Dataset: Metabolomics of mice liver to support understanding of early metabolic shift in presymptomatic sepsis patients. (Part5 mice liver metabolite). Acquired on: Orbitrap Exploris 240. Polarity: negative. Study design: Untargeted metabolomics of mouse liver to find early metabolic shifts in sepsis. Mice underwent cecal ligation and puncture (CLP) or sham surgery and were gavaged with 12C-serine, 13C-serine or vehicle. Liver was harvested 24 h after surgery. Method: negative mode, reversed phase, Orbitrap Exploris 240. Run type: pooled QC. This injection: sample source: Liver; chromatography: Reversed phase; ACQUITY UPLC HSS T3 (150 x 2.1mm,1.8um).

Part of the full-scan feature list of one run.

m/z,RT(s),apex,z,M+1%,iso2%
318.149,366,9.4e4,-,-,-
243.890,366,8.5e4,-,-,-
302.172,366,8.2e4,-,-,-
171.012,366,6.5e4,-,-,-
671.870,366,5.1e4,-,-,-
866.485,366,4.8e4,-,-,-
185.845,366,1.5e5,-,-,-
330.204,366,1.3e5,-,-,-
248.887,366,1.1e5,-,-,-
708.383,366,8.9e4,2,77,-
308.864,366,6.3e4,-,-,-
204.897,366,5.0e4,-,-,-
357.251,367,1.2e5,-,-,-
221.093,368,2.6e5,-,-,-
396.022,368,1.7e5,-,-,-
288.157,368,1.2e5,-,-,-
346.162,368,9.5e4,-,-,-
599.317,368,7.4e4,2,63,-
385.993,368,7.2e4,-,-,-
320.162,368,6.5e4,-,-,-
201.124,368,4.7e4,-,-,-
237.101,368,3.9e4,-,-,-
406.050,368,2.3e5,-,-,-
636.342,368,1.3e5,2,99,-
315.117,368,9.3e4,-,-,-
274.120,368,9.0e4,-,-,-
358.198,368,8.1e4,-,-,-
375.121,368,6.6e4,-,-,-
156.103,368,4.6e4,-,-,-
408.178,368,4.1e4,-,-,-
277.086,368,3.8e4,-,-,-
348.005,369,2.5e5,-,-,-
349.013,369,1.8e5,-,-,-
300.193,369,1.3e5,1,19,-
260.104,369,1.0e5,-,-,-
271.070,369,6.9e4,-,-,-
350.172,369,5.5e4,-,-,-
417.000,369,4.5e4,-,-,-
364.049,370,2.5e5,1,13,30
385.257,370,1.8e5,-,-,-
354.021,370,1.3e5,-,-,-
319.052,370,8.2e4,-,-,-
356.018,370,7.9e4,-,-,-
329.081,370,7.1e4,-,-,-
355.028,370,6.5e4,-,-,-
297.143,370,6.3e4,-,-,-
438.074,370,5.8e4,-,-,-
357.025,370,5.8e4,-,-,-
343.149,370,5.4e4,-,-,-
145.051,370,9.9e4,-,-,-
366.215,370,8.9e4,-,-,-
552.782,370,8.8e4,-,-,-
643.788,370,5.2e4,-,-,-
402.149,370,5.2e4,-,-,-
318.167,370,4.1e4,-,-,-
334.977,371,6.0e4,-,-,-
142.051,371,5.4e4,-,-,-
148.044,371,4.7e4,-,-,-
181.051,371,4.2e4,-,-,-
370.002,372,2.5e5,1,20,29
354.008,372,1.7e5,-,-,-
364.036,372,1.5e5,-,-,-
359.974,372,1.5e5,1,28,65
379.112,372,1.1e5,-,-,-
335.034,372,8.6e4,-,-,-
117.056,372,8.2e4,-,-,-
389.984,372,6.9e4,-,-,-
303.096,372,6.8e4,-,-,-
325.005,372,5.7e4,-,-,-
243.033,372,4.5e4,-,-,-
761.432,372,4.1e4,-,-,-
454.268,373,2.3e5,1,26,-
388.173,373,9.5e4,-,-,-
740.411,373,8.5e4,-,-,-
272.162,373,6.8e4,-,-,-
392.183,373,4.3e4,-,-,-
183.848,374,2.3e5,-,-,-
149.887,374,1.0e5,-,-,-
163.847,374,5.4e4,-,-,-
322.118,374,8.8e4,-,-,-
436.134,374,5.9e4,-,-,-
827.501,374,5.7e4,-,-,-
270.971,374,4.2e4,-,-,-
406.050,375,1.5e5,-,-,-
322.141,375,1.4e5,-,-,-
396.022,375,1.3e5,-,-,-
791.959,375,1.1e5,2,65,-
400.134,375,9.6e4,-,-,-
330.167,375,9.5e4,-,-,-
385.993,375,6.8e4,-,-,-
315.096,375,6.3e4,-,-,-
398.018,375,4.6e4,-,-,-
341.183,375,4.0e4,-,-,-
444.196,376,1.5e5,-,-,-
706.390,376,1.5e5,-,-,-
366.180,376,1.3e5,-,-,-
407.157,376,1.1e5,-,-,-
635.341,376,8.6e4,-,-,-
309.109,376,4.8e4,-,-,-
214.926,376,4.2e4,-,-,-
213.023,376,3.9e4,-,-,-
250.884,376,3.8e4,-,-,-
480.189,376,6.9e4,-,-,-
760.392,376,6.2e4,-,-,-
432.106,377,2.6e5,-,-,-
261.088,377,2.5e5,-,-,-
354.089,377,1.7e5,-,-,-
381.109,377,1.1e5,-,-,-
356.086,377,5.9e4,-,-,-
360.178,377,4.9e4,-,-,-
286.087,377,4.7e4,-,-,-
416.165,378,2.6e5,-,-,-
301.914,378,2.1e5,1,17,53
302.172,378,1.5e5,-,-,-
338.149,378,1.2e5,-,-,-
599.228,378,7.5e4,-,-,-
282.989,378,7.0e4,-,-,-
291.885,378,6.9e4,-,-,-
358.198,378,4.9e4,-,-,-
293.883,378,4.8e4,-,-,-
300.193,378,1.3e5,1,16,-
273.146,378,1.2e5,-,-,-
414.186,378,5.2e4,-,-,-
542.246,378,3.8e4,-,-,-
356.017,379,2.5e5,1,37,16
319.052,379,2.0e5,-,-,-
355.028,379,1.6e5,-,-,-
550.204,379,1.5e5,-,-,-
372.083,379,1.4e5,-,-,-
671.386,379,1.0e5,-,-,-
475.011,379,1.0e5,-,-,-
365.130,379,9.6e4,-,-,-
318.044,379,9.3e4,-,-,-
362.054,379,8.6e4,-,-,-
370.083,379,7.9e4,-,-,-
450.095,379,7.6e4,-,-,-
336.170,379,7.0e4,-,-,-
158.082,379,6.7e4,-,-,-
789.318,379,6.1e4,-,-,-
346.198,379,5.5e4,-,-,-
432.037,379,5.4e4,-,-,-
329.081,380,2.4e5,-,-,-
407.193,380,2.4e5,-,-,-
343.149,380,1.9e5,-,-,-
297.143,380,1.9e5,-,-,-
328.073,380,1.9e5,-,-,-
331.081,380,1.3e5,-,-,-
387.055,380,1.1e5,-,-,-
442.065,380,1.1e5,-,-,-
345.124,380,1.1e5,-,-,-
366.215,380,1.0e5,-,-,-
397.068,380,9.5e4,-,-,-
377.027,380,8.3e4,-,-,-
321.049,380,7.9e4,-,-,-
498.341,380,7.4e4,-,-,-
112.988,380,6.7e4,-,-,-
378.035,380,5.3e4,-,-,-
333.077,380,4.6e4,-,-,-
817.932,380,4.2e4,-,-,-
438.074,380,4.1e4,-,-,-
293.151,380,2.1e5,-,-,-
390.167,380,1.0e5,-,-,-
748.868,380,5.7e4,2,135,-
468.319,380,4.2e4,-,-,-
356.144,380,3.7e4,-,-,-
290.115,381,2.1e5,-,-,-
687.312,381,7.4e4,-,-,-
195.874,381,4.5e4,-,-,-
462.182,382,2.2e5,-,-,-
165.019,382,1.9e5,1,9,-
121.029,382,9.0e4,-,-,-
869.453,382,8.4e4,-,-,-
724.880,382,5.4e4,2,61,-
910.465,382,4.4e4,-,-,-
582.326,382,2.1e5,-,-,-
317.126,382,8.6e4,-,-,-
259.130,382,6.7e4,-,-,-
471.189,382,6.3e4,-,-,-
845.441,382,4.7e4,-,-,-
327.135,383,1.6e5,-,-,-
331.141,383,1.0e5,-,-,-
408.063,383,9.0e4,-,-,-
364.188,384,1.0e5,1,23,-
92.920,384,9.0e4,-,-,-
630.288,384,6.7e4,-,-,-
808.476,384,5.7e4,2,146,-
401.204,384,4.4e4,-,-,-
154.974,384,3.8e4,-,-,-
277.123,385,2.0e5,-,-,-
313.100,385,1.4e5,-,-,-
274.120,385,8.9e4,-,-,-
300.193,385,8.4e4,-,-,-
340.118,385,7.8e4,-,-,-
372.214,385,6.3e4,-,-,-
414.186,385,3.9e4,-,-,-
129.936,386,2.6e5,-,-,-
261.128,386,2.6e5,-,-,-
385.246,386,6.6e4,-,-,-
647.327,386,6.5e4,2,60,-
699.405,386,6.4e4,-,-,-
